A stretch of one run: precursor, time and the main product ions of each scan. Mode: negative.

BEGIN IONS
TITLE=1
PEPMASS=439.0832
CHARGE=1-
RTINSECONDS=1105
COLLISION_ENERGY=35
403.1976 7
395.0564 60
393.4276 11
392.7423 54
379.0583 71
365.1795 5
340.9290 12
333.2190 18
319.1501 8
277.0937 30
261.7480 8
259.2968 4
179.0287 31
160.9349 100
END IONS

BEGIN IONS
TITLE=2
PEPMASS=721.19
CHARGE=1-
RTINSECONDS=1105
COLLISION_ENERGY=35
703.0749 9
660.9487 16
600.9911 14
495.3728 17
464.5331 23
379.0291 100
259.1458 9
END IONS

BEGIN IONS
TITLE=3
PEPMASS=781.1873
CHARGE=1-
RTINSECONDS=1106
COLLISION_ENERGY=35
661.1547 100
END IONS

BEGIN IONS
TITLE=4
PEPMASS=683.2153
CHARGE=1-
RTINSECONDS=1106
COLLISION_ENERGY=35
624.3021 57
605.7475 37
563.0264 12
504.5266 9
503.8588 10
402.4347 20
342.0133 100
341.0066 19
END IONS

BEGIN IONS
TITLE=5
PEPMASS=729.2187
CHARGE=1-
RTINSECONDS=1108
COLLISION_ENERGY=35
550.3778 92
387.2180 100
386.1519 70
END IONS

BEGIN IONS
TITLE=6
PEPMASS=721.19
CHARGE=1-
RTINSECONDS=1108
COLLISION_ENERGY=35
685.3052 36
674.5740 54
668.7921 93
601.1594 92
420.6931 35
379.3509 100
378.7505 51
373.8956 94
365.0860 20
END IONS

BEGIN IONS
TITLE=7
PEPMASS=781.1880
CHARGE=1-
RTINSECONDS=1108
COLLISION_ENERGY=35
707.5111 100
667.0504 33
END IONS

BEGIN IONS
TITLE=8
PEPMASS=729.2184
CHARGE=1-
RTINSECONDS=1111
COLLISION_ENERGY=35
712.5175 42
686.0530 100
669.8680 44
386.2913 100
385.4238 56
END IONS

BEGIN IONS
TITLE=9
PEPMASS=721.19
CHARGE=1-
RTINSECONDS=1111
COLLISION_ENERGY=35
379.3297 100
END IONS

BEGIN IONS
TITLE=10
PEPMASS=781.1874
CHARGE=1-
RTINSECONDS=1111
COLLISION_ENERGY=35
439.3509 100
END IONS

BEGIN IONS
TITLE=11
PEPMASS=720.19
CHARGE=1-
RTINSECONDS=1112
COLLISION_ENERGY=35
674.0587 43
659.4907 48
571.8694 45
498.0919 34
377.9360 100
330.3914 43
END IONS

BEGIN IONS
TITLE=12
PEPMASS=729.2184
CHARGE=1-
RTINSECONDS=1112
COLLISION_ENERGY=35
695.2101 100
670.8301 31
449.3129 85
389.2455 39
END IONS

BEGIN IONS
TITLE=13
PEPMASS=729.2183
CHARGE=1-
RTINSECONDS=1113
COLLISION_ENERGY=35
632.0163 100
609.7645 28
569.8748 5
549.7759 29
386.9118 7
END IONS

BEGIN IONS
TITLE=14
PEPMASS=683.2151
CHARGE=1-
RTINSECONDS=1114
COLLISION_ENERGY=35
652.1526 15
647.3779 15
637.0075 28
623.3778 17
604.8055 9
562.7896 21
441.3786 16
429.8586 7
344.8909 12
341.0697 100
323.2210 8
END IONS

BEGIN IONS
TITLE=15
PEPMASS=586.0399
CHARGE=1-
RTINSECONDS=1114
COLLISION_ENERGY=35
568.1940 11
526.0399 100
496.0737 10
482.0280 31
466.2247 13
436.1788 11
396.1121 43
378.1142 18
303.9912 61
288.0583 4
199.9620 20
END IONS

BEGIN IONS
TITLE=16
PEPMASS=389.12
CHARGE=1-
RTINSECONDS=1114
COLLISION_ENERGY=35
370.2358 6
343.0202 100
342.3969 31
340.9254 10
179.0288 4
163.0148 26
160.9519 48
END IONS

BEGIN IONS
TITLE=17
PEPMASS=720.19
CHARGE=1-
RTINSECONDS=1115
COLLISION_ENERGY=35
659.9136 100
540.4529 46
400.3940 36
END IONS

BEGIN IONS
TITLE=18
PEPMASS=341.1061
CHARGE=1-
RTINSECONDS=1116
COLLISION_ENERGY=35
323.1465 5
295.0573 6
178.9972 20
161.0288 100
100.9318 4
END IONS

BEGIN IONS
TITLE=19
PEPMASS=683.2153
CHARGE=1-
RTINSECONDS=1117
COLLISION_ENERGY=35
664.8027 18
624.1214 29
623.0563 8
618.9630 26
605.0649 16
585.2307 23
502.2323 17
459.9002 31
364.0510 13
341.0097 100
END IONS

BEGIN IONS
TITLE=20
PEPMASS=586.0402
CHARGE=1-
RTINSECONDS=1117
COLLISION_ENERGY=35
568.1784 10
526.1872 100
525.5670 9
496.0185 13
482.2155 24
466.1447 8
436.2266 14
424.0043 4
396.1112 48
378.1310 22
303.9689 70
288.0009 5
261.9878 6
199.9676 28
END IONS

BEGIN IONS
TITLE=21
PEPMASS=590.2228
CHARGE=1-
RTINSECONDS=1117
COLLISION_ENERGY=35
543.8839 16
530.1248 5
484.1069 8
423.8129 5
387.0224 100
340.9642 42
END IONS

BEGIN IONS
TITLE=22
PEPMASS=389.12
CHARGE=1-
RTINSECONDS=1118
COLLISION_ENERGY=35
343.0636 100
342.2464 24
341.0088 24
325.3493 7
181.0509 7
179.9023 4
162.9919 25
162.0195 18
161.0770 38
END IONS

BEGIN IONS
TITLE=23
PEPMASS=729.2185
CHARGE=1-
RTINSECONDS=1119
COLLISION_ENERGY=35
692.9044 46
686.2732 49
669.5902 70
668.5627 27
639.1998 55
635.0509 28
387.1561 100
385.1414 67
END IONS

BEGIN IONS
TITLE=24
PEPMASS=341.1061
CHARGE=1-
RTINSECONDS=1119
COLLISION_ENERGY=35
324.1080 4
297.1693 8
280.1775 7
279.1859 8
178.9884 21
161.0515 100
142.8961 14
113.1470 4
100.8552 5
END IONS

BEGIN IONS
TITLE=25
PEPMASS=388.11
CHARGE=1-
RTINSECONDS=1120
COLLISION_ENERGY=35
342.1206 100
341.4127 45
179.0978 7
161.9226 32
161.0413 48
END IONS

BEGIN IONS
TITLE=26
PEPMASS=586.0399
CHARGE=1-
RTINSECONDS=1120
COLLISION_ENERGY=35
568.2020 9
526.0829 100
495.9243 8
482.1678 24
466.0679 12
436.2884 9
424.1100 4
396.0601 37
378.0551 20
303.9655 65
288.0063 7
199.9712 19
END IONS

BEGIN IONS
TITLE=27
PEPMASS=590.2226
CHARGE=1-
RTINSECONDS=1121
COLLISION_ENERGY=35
543.9739 22
530.1358 10
423.7641 5
386.9780 100
340.9435 41
END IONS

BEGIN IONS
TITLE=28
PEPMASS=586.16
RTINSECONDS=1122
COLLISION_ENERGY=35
568.2510 14
526.1638 100
495.9429 6
482.1495 38
465.9993 7
436.0834 32
424.0590 4
396.1830 46
378.1755 42
333.9950 5
325.0597 4
304.0086 66
289.9131 4
288.1037 9
245.7415 5
199.8610 27
198.0159 4
190.9562 57
END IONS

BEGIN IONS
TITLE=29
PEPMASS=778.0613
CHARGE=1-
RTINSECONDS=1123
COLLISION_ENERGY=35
759.2278 4
609.7047 25
586.1741 32
436.0703 100
END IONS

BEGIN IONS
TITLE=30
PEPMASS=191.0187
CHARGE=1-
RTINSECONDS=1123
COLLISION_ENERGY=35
172.8955 21
110.9599 100
END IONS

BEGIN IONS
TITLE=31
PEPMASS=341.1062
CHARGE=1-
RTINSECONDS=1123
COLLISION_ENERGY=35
324.2148 24
322.9340 42
295.0144 21
281.9783 90
253.8617 50
252.9549 21
236.7790 100
235.0250 13
186.1313 18
161.0222 32
101.0831 14
END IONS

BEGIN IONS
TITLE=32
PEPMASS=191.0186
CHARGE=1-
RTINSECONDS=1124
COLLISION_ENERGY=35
172.9536 22
110.8701 100
END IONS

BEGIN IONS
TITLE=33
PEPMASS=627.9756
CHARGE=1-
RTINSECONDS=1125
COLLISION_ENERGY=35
610.2819 7
584.3404 8
565.2081 13
538.2442 16
496.1428 44
460.0277 100
438.0749 9
431.0143 10
420.1794 7
332.7658 6
247.0206 21
END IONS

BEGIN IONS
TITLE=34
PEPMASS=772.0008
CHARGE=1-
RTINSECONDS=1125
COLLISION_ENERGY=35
603.5798 100
436.0346 96
411.9371 16
END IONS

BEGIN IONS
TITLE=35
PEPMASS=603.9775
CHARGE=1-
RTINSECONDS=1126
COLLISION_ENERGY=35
436.0629 100
435.3635 10
411.8900 21
306.9771 4
END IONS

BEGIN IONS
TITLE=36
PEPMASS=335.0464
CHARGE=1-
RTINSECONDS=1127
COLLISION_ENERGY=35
166.9632 100
END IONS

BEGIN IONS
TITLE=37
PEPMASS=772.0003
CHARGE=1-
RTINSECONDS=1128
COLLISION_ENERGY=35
754.6725 9
674.3614 14
637.9443 6
603.7490 80
435.9692 100
421.1938 5
411.8456 5
277.9601 5
END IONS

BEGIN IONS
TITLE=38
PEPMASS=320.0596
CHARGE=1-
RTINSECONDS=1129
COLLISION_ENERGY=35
302.0412 100
240.1047 4
END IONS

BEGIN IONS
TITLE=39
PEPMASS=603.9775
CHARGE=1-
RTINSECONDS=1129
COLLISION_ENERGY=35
586.0704 13
435.9072 100
412.0690 10
END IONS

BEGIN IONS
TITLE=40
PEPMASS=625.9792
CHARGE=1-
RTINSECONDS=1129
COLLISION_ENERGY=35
543.5682 46
460.2041 64
435.8937 100
329.6567 35
286.0687 76
261.9969 29
END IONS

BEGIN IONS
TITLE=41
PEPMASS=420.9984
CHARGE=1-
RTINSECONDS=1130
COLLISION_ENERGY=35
402.9278 13
361.2205 9
317.0480 7
191.0544 100
END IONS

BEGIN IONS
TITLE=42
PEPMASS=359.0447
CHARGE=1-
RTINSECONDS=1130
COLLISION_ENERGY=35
190.9516 100
END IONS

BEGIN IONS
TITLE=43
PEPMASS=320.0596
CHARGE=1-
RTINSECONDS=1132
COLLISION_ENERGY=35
302.1175 100
240.0450 4
END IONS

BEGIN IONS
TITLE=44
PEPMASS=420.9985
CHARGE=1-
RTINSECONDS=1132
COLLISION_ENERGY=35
402.9776 15
361.1154 12
316.9830 7
190.9940 100
END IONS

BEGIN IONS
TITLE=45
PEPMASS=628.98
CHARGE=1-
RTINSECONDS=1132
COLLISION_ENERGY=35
611.6020 5
587.1588 5
539.8281 12
514.1396 5
461.1576 4
450.9785 5
436.9877 100
418.8608 11
335.1296 12
333.2798 6
314.8259 8
300.0574 12
289.0793 5
257.9739 7
END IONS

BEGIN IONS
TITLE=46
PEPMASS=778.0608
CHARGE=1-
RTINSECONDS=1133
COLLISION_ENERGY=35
759.3798 8
692.1098 9
586.1420 40
512.0129 100
448.8051 19
435.8796 16
END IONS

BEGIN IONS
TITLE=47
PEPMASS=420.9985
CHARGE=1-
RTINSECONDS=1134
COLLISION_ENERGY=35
403.0721 11
361.2110 15
317.0529 7
190.9847 100
END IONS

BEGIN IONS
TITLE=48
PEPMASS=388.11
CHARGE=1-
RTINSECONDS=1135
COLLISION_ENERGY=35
342.0560 100
341.3076 63
281.8746 5
280.9918 8
180.1454 12
178.8524 14
161.9966 55
160.9639 51
112.9895 5
END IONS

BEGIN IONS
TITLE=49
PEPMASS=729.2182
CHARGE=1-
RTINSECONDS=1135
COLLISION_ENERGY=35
710.8579 100
684.5536 48
631.0862 31
586.3602 26
537.2574 52
386.8615 44
END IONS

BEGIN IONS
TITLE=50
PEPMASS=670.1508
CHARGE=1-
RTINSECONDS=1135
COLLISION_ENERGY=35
328.0759 100
END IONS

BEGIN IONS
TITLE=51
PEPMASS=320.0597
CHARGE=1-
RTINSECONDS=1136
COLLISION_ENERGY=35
302.1452 100
END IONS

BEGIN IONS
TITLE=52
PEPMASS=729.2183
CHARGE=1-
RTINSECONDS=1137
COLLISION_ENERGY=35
698.6805 57
400.3113 100
384.8429 26
350.8849 23
END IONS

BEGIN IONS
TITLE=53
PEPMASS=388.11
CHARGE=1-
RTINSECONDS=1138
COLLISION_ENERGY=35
342.0932 100
341.2524 73
328.1015 4
276.0350 5
180.0032 4
162.0203 27
161.1024 40
END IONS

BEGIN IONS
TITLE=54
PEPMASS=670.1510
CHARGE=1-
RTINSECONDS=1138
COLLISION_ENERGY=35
328.1063 100
END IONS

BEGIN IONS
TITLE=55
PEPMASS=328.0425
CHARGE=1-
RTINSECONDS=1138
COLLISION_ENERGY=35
133.9244 100
END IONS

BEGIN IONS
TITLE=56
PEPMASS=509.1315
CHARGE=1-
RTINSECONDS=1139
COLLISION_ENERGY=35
463.2927 5
317.0325 8
167.0213 100
END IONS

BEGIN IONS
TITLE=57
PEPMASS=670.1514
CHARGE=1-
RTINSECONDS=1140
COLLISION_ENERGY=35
328.0838 100
END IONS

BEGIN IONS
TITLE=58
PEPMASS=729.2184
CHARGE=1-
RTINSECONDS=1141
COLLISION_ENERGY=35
711.4053 17
684.1517 50
670.0030 12
632.3215 100
538.2839 49
327.3799 52
END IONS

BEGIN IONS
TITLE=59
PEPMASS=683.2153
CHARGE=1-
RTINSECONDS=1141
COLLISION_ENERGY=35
636.8102 34
623.1511 63
605.2490 35
604.4719 54
585.4370 71
563.2178 24
503.2089 100
502.1531 26
485.1963 24
453.2014 71
341.0012 24
END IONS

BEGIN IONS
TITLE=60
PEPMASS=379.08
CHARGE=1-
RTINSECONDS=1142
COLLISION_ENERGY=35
262.9872 5
178.9151 40
161.9871 13
161.0676 100
END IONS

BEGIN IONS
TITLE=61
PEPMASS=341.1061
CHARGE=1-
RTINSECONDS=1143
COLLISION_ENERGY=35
323.0941 7
295.0221 8
224.1071 5
179.0427 29
160.9362 100
143.0277 10
112.9781 8
END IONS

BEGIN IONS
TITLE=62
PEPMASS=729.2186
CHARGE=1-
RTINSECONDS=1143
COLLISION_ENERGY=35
711.5916 100
632.2779 32
611.9255 21
561.5737 70
388.4681 37
386.9315 56
385.3234 54
END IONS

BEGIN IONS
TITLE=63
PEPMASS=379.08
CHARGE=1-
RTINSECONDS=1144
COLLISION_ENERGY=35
340.8193 8
281.0610 5
180.0685 6
178.9211 59
163.0840 6
162.0476 22
160.9306 100
143.0796 9
END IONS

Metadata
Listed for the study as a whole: food metagenome, blank sample
Mass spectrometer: LTQ-FT (Thermo Fisher Scientific)
This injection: organism: food metagenome; food: Liquid milk
Title: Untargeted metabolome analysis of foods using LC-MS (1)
